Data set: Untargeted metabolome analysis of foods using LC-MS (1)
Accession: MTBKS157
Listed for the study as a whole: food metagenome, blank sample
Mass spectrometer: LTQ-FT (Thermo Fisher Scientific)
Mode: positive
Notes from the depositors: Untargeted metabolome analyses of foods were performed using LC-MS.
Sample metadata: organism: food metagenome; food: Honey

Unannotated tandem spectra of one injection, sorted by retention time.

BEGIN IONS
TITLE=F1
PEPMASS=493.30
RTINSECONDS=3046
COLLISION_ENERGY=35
475.2705 100
457.1900 80
439.1808 19
354.9445 16
450.7423 12
331.3659 11
438.4729 11
403.2179 10
476.4579 9
329.2148 9
440.1961 9
465.3277 8
478.3117 6
419.1735 6
483.8282 6
371.9861 5
421.1882 5
333.3354 5
447.3213 5
271.2288 5
434.2917 4
466.1445 4
404.1787 4
349.2683 4
446.4758 4
477.2761 4
416.1545 4
306.0916 3
END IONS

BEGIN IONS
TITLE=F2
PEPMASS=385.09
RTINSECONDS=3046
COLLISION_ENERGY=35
367.2549 100
294.9758 61
325.1052 60
277.0231 37
348.9988 31
307.1085 8
337.0851 6
323.3980 6
339.2303 6
313.2281 5
223.0260 5
376.0588 5
219.7867 4
259.0784 4
352.7192 4
264.9857 4
269.0896 3
340.0923 3
300.9532 3
343.1097 3
282.1938 3
377.0359 3
293.1609 3
315.1874 2
297.1100 2
162.1836 2
283.2292 2
237.0130 2
END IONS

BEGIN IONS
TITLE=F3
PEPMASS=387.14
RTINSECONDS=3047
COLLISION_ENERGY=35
369.2539 100
368.2484 68
297.0277 46
306.0389 40
351.2852 36
243.2035 34
239.1985 25
227.1486 20
323.9200 19
301.3220 16
327.0952 15
342.3278 14
266.9672 13
255.1991 13
331.0865 11
339.1653 10
323.3190 10
180.9737 9
225.2151 8
313.0901 8
253.0791 7
141.0394 6
303.1905 6
197.2307 6
273.2655 6
207.2366 5
230.1957 5
367.0443 5
END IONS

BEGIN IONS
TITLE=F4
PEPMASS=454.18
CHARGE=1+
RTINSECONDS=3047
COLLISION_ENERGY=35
436.2351 100
394.2256 7
392.2810 6
437.3077 4
240.1481 3
418.2489 3
END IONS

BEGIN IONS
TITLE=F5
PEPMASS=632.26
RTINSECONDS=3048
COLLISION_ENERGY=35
470.3265 100
452.2504 14
596.2249 6
623.4028 3
412.3749 3
469.3198 2
END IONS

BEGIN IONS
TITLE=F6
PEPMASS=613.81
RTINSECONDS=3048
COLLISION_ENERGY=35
595.3392 100
468.3467 76
452.1776 64
570.2301 46
451.1955 44
505.7283 38
436.9581 25
586.3081 25
450.2518 24
560.8668 22
525.2001 22
531.6257 21
380.1823 21
523.3748 20
567.2245 18
468.9616 16
537.6508 16
582.2184 14
360.3254 12
524.1607 12
339.3694 11
246.1349 11
395.2659 10
596.3671 10
584.2564 10
433.1779 9
379.3868 8
420.2138 8
END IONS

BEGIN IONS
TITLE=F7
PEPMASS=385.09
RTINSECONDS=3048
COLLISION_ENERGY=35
367.1901 100
295.0691 49
324.9902 31
349.1540 28
366.4448 27
276.9290 26
348.3894 9
259.1099 9
336.8926 9
339.1451 6
376.2129 5
264.8759 5
368.2661 5
221.1212 5
307.0691 5
330.9816 4
338.2102 3
354.1198 3
319.2622 3
258.1265 3
290.2957 3
297.2679 3
313.2067 3
341.2657 2
343.1562 2
323.3272 2
270.2126 2
192.9876 2
END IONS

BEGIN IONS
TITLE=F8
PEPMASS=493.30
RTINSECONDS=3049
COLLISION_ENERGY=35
475.1434 100
457.0876 45
439.3369 20
331.1383 16
476.2415 13
451.7066 9
482.2698 9
484.2053 7
465.3851 7
330.2619 6
473.3742 6
336.1283 5
289.0853 5
332.0131 5
362.4166 4
421.3147 4
449.4079 4
318.2309 4
393.8248 4
422.2337 4
458.1149 3
269.0583 3
368.9690 3
361.0966 3
478.2291 3
447.2617 3
435.0982 2
427.6876 2
END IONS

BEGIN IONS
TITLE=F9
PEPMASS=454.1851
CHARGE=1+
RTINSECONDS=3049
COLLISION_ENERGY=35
436.2257 100
394.1476 7
392.2743 7
437.2174 6
418.0844 3
240.1659 2
END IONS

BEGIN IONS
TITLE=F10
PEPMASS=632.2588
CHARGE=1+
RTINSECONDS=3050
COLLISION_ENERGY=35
470.2893 100
452.3713 19
614.6411 6
613.5872 4
END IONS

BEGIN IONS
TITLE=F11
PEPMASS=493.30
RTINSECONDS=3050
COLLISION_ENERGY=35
475.2835 100
457.1955 85
439.1503 14
331.2538 12
484.0742 10
452.8477 8
445.2589 7
389.2700 7
476.2626 6
358.1167 6
404.1280 6
313.2616 5
285.0914 5
377.2744 5
431.5170 5
448.3327 5
286.9174 4
410.9249 4
311.3804 4
379.7883 3
451.7550 3
479.0341 3
373.1425 3
295.3241 3
241.2526 3
359.2549 3
277.1649 3
337.1968 2
END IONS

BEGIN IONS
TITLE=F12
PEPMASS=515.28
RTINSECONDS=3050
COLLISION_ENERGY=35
455.4059 100
497.4150 97
425.3160 74
353.3368 69
395.3409 30
371.2455 24
427.3662 19
498.4637 13
480.3128 11
456.3477 9
485.6906 6
354.2780 6
490.9697 6
471.5080 5
359.2646 5
493.1437 5
426.2935 5
467.2977 4
233.2343 4
319.1645 4
442.2778 4
478.3687 4
477.2617 3
352.0170 3
361.0320 3
335.7236 3
335.0819 3
311.3369 3
END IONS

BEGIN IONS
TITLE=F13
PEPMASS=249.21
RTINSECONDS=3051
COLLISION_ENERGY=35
172.9645 100
230.9705 32
213.0085 8
189.1649 5
174.9514 4
206.1035 4
240.1894 4
235.1770 3
234.1361 3
219.1504 2
171.0983 2
136.9214 2
END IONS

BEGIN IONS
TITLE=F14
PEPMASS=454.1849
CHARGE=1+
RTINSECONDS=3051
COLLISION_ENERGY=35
436.2224 100
437.2765 9
392.2894 8
240.1117 4
394.3959 3
393.4394 2
419.3633 2
END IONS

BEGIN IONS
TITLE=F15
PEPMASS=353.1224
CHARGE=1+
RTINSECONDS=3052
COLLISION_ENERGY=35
161.0827 100
335.2402 74
307.1132 10
293.0392 8
317.7028 7
265.1028 7
325.2295 4
308.8492 4
219.0321 4
334.0126 3
299.2334 3
117.0665 3
252.0587 3
124.9198 3
282.8958 3
172.9714 3
323.1443 2
188.0502 2
263.1793 2
287.1659 2
209.1259 2
294.3165 2
288.1219 2
202.0311 2
276.2725 2
END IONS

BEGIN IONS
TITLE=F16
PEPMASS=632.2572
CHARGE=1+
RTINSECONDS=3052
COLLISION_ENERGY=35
470.3651 100
452.3133 10
614.4118 9
613.5378 3
596.3655 3
END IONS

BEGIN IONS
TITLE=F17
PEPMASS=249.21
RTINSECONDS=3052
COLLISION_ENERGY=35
173.0296 100
231.1307 37
114.8990 22
174.9087 15
116.8500 12
188.9096 7
212.8076 6
100.9591 6
195.1525 4
205.8029 4
218.8181 4
240.1824 4
132.8956 4
189.9582 4
192.7765 3
232.2711 3
203.0870 2
END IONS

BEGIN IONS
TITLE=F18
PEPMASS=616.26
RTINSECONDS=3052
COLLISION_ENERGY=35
454.3129 100
598.3660 36
436.3470 21
470.2989 19
580.3904 14
452.2852 7
599.4636 3
524.8725 3
576.3096 3
570.2640 3
468.4256 2
572.2897 2
END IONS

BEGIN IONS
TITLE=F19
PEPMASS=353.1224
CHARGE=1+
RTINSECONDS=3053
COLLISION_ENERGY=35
161.0966 100
335.2121 72
306.9832 20
317.0816 11
263.0909 8
334.3102 7
336.2852 6
220.9433 6
291.1969 5
344.2843 4
282.1745 4
208.8933 4
133.1116 4
295.2660 4
308.9737 3
145.1157 3
265.1515 3
238.2293 3
312.0581 2
211.0999 2
259.1839 2
329.1484 2
289.2017 2
257.1040 2
239.2410 2
END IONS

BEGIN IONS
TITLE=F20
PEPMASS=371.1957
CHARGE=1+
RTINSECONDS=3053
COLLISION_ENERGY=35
354.3247 100
353.3200 30
298.3448 15
325.2260 9
281.1484 6
311.3140 3
END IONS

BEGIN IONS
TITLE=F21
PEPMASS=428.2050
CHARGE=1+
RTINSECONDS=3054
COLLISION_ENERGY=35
393.2746 100
411.0490 75
410.3183 11
409.3528 5
END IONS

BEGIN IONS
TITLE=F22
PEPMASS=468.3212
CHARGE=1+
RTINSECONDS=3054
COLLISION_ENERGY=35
262.2490 100
450.0852 10
173.0693 3
377.1405 3
437.6672 3
253.9266 3
451.4623 2
166.0700 2
END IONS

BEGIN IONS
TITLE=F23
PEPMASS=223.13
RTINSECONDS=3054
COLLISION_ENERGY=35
205.0807 100
165.0693 71
187.0870 36
177.0854 23
195.0545 18
137.0826 17
161.1292 13
135.0854 13
147.0292 6
181.0895 5
83.0322 4
163.0996 4
94.9865 4
159.2046 4
138.9827 3
148.9844 3
120.9577 3
END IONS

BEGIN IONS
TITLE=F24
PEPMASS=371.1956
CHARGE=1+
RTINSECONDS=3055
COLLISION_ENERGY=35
354.2136 100
353.2885 17
298.2410 13
325.2185 9
END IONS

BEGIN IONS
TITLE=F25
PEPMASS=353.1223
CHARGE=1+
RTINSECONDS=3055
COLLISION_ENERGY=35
161.0626 100
335.2002 98
307.0079 11
263.8730 11
293.1955 6
287.0090 5
272.3417 5
251.1846 5
336.0685 5
204.1922 4
225.1100 4
227.2165 4
278.7936 4
309.0078 3
236.1861 3
295.2700 3
179.0658 3
239.1092 3
127.1234 3
206.1019 3
268.2811 3
235.1704 3
294.1109 3
105.0871 2
247.1643 2
322.3821 2
253.0084 2
149.1024 2
END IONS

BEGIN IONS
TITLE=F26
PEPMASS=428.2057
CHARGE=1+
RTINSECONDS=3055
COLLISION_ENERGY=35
393.1701 100
411.0437 71
410.4126 14
367.7430 2
END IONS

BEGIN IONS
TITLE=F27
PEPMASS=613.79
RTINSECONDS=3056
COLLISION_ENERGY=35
595.2597 100
437.2933 73
564.4429 61
596.2645 58
452.3680 46
468.4803 43
577.2010 42
451.3362 38
503.1857 37
551.0693 25
555.5443 23
598.0841 22
547.3963 21
437.9267 21
572.3851 19
442.3552 18
434.2885 18
559.4938 17
498.7848 17
411.1625 16
433.4064 16
560.2498 15
548.6208 14
400.3282 14
232.2144 13
409.3818 13
532.6418 13
275.0903 13
END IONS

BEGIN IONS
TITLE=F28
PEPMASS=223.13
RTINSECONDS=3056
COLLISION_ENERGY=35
205.1470 100
165.0816 85
187.0214 46
177.0044 27
195.1180 26
161.0575 13
135.0348 12
137.0486 12
163.0758 10
147.0496 7
95.0796 5
181.0714 5
159.0488 4
149.0771 3
82.9436 3
138.9841 2
207.1973 2
END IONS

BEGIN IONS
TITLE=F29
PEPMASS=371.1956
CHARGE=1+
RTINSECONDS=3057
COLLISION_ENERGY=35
354.3129 100
298.3387 11
353.2371 10
325.1865 7
END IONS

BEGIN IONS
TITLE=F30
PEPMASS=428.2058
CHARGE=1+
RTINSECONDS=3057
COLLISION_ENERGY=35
393.2385 100
411.0856 69
410.2656 12
END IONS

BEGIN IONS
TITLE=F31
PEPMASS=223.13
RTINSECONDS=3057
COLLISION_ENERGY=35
205.0302 100
165.0872 74
187.0752 33
177.0855 17
195.0480 15
161.1431 13
135.0883 8
146.9959 8
136.9919 7
163.1306 7
181.0832 5
95.0411 4
159.0956 4
121.0128 3
82.9476 2
END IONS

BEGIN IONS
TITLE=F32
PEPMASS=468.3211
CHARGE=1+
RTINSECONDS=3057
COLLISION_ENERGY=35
262.1909 100
263.2985 7
450.2162 4
190.1056 3
END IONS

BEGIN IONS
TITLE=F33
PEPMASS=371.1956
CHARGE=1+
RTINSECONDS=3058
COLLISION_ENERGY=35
355.2680 100
354.2820 26
299.2353 11
326.2662 7
298.3589 5
END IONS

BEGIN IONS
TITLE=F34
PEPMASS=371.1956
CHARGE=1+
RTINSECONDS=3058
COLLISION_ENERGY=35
355.2061 100
354.1628 95
299.2100 11
298.2715 9
326.2375 8
325.2348 7
END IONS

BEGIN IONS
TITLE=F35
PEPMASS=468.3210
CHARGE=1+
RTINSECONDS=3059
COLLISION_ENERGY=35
262.1749 100
263.2099 7
450.2590 4
260.2671 3
203.1447 3
END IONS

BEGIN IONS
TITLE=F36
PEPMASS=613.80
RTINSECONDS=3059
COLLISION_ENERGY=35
595.3457 100
275.1852 81
452.3583 75
513.2645 54
570.4158 46
567.6735 46
527.4717 45
422.2799 39
468.4812 37
496.4271 34
450.6606 32
367.7072 31
434.7080 31
217.0815 31
351.3260 24
292.0863 21
232.0917 21
577.7127 19
593.8884 16
451.3459 16
491.4254 12
237.1271 12
433.4656 9
395.2926 7
END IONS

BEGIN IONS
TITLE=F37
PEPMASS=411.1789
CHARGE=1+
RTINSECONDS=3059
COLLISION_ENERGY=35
393.1881 100
365.2346 9
249.1382 5
320.7565 4
351.3560 3
375.1922 2
257.2473 2
END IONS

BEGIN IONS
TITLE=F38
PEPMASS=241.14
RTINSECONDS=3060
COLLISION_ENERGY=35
223.0436 100
197.0200 59
205.0613 19
179.0637 15
137.0181 12
195.1054 9
212.9593 7
196.1904 7
184.8620 7
159.0591 5
187.0611 5
183.1995 5
126.8860 5
232.1171 4
211.1755 4
135.0222 4
219.9528 4
151.0740 4
163.0956 4
198.8739 4
177.1878 3
181.0002 3
139.0596 3
224.0447 3
109.0568 2
157.0274 2
END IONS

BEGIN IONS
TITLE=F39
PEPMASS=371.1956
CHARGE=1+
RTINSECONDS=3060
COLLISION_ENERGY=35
355.2131 100
354.1684 41
299.2584 10
326.2029 8
298.2854 5
325.2608 4
END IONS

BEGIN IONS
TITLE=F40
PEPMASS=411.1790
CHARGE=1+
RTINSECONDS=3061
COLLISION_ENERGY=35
393.2867 100
392.2810 13
365.2856 8
364.2962 6
367.2804 5
306.2301 5
285.3049 5
353.2472 4
369.2177 4
351.3824 3
375.0262 3
321.1795 3
307.1654 3
394.1188 2
206.9845 2
320.1953 2
329.6643 2
246.2529 2
281.2961 2
END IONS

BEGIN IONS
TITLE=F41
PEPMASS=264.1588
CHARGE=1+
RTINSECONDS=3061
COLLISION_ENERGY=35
246.0512 100
217.9979 29
236.0846 24
204.1617 23
243.1630 21
246.9072 19
183.1814 13
228.8507 12
255.2322 11
249.1016 11
171.9607 11
198.1513 8
186.8137 6
215.1638 6
251.2551 6
146.1183 6
232.0820 5
251.8629 5
233.0796 4
207.1522 4
227.9707 4
220.8861 3
144.9614 3
219.9727 3
END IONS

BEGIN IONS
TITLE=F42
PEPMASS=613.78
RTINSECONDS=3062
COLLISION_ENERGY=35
577.2742 100
595.1479 70
387.2767 64
596.3919 49
493.4812 32
337.2607 28
542.7337 28
468.2690 27
451.2632 27
515.8868 25
425.3709 21
557.1473 21
452.5248 20
524.4203 20
540.6183 16
484.2855 14
417.1478 13
541.5068 12
586.6755 10
369.7928 10
505.3260 9
532.1451 9
439.2880 8
433.3883 7
578.2885 6
552.4719 5
289.1559 5
523.0209 5
END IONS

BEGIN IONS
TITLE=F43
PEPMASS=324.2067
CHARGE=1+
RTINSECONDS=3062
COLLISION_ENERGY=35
268.2274 100
212.2112 3
305.7011 2
278.1948 2
END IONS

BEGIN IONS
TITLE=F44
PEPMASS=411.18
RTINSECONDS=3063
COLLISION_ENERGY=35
393.3025 100
365.3036 13
392.6870 10
320.9358 6
246.1055 3
394.4702 3
241.2693 3
224.1847 3
351.2294 3
239.0927 2
235.2048 2
209.9887 2
382.9781 2
376.2231 2
END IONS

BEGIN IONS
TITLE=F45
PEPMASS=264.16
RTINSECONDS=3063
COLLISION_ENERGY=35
246.1268 100
167.0443 55
246.9651 34
215.2293 33
196.0493 29
218.2461 23
204.0577 16
229.0085 14
164.1515 9
END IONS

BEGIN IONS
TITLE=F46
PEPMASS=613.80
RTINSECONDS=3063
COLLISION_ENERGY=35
595.2563 100
596.4148 58
532.1602 28
452.2539 26
318.2540 17
518.5889 14
424.9686 14
569.2906 14
287.7626 13
541.3842 13
437.1385 13
561.2684 12
578.6586 11
434.4744 11
468.4515 10
559.5298 9
567.3147 8
484.2197 8
568.3824 8
590.5262 7
472.5596 7
524.3552 7
594.2985 7
551.2299 7
415.1058 7
476.9964 7
505.9558 7
223.0465 6
END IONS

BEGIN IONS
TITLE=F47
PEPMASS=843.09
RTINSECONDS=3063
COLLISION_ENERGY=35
832.5176 100
828.8737 96
662.6249 78
589.2394 30
552.8643 29
591.2944 26
768.4101 21
689.6028 21
824.4830 17
677.1561 13
782.5625 12
371.2267 10
END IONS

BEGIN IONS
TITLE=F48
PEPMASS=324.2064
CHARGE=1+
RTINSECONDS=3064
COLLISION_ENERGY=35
268.1628 100
306.2231 3
212.0137 3
278.1796 2
END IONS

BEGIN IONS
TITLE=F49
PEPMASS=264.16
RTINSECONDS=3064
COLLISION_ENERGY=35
246.9272 100
218.0609 68
172.9786 27
206.0888 26
245.2519 18
156.9397 17
179.1851 16
228.2833 14
201.9642 13
184.9054 10
223.0277 9
204.2101 6
END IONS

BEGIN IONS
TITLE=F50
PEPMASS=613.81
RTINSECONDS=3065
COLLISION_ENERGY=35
595.4634 100
596.2811 78
468.4348 66
450.3326 60
567.3971 40
568.3614 31
395.2712 31
575.9608 30
583.3621 26
291.3014 25
464.0861 23
268.2928 21
493.4288 20
433.0693 19
437.5129 17
593.6347 17
604.2858 16
461.3413 16
354.0067 15
548.0022 15
553.1022 15
295.0573 15
594.6052 14
514.7615 14
584.0474 13
276.7389 12
398.4014 12
484.9721 12
END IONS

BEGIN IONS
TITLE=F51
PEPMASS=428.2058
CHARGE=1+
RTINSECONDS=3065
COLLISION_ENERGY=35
190.0625 100
412.1620 26
395.2719 23
372.2214 18
144.0307 15
411.2148 13
312.2298 11
171.9837 11
413.0491 11
223.1255 9
326.1185 9
276.0510 8
394.2394 7
309.0822 3
367.3975 2
384.0746 2
393.2346 2
END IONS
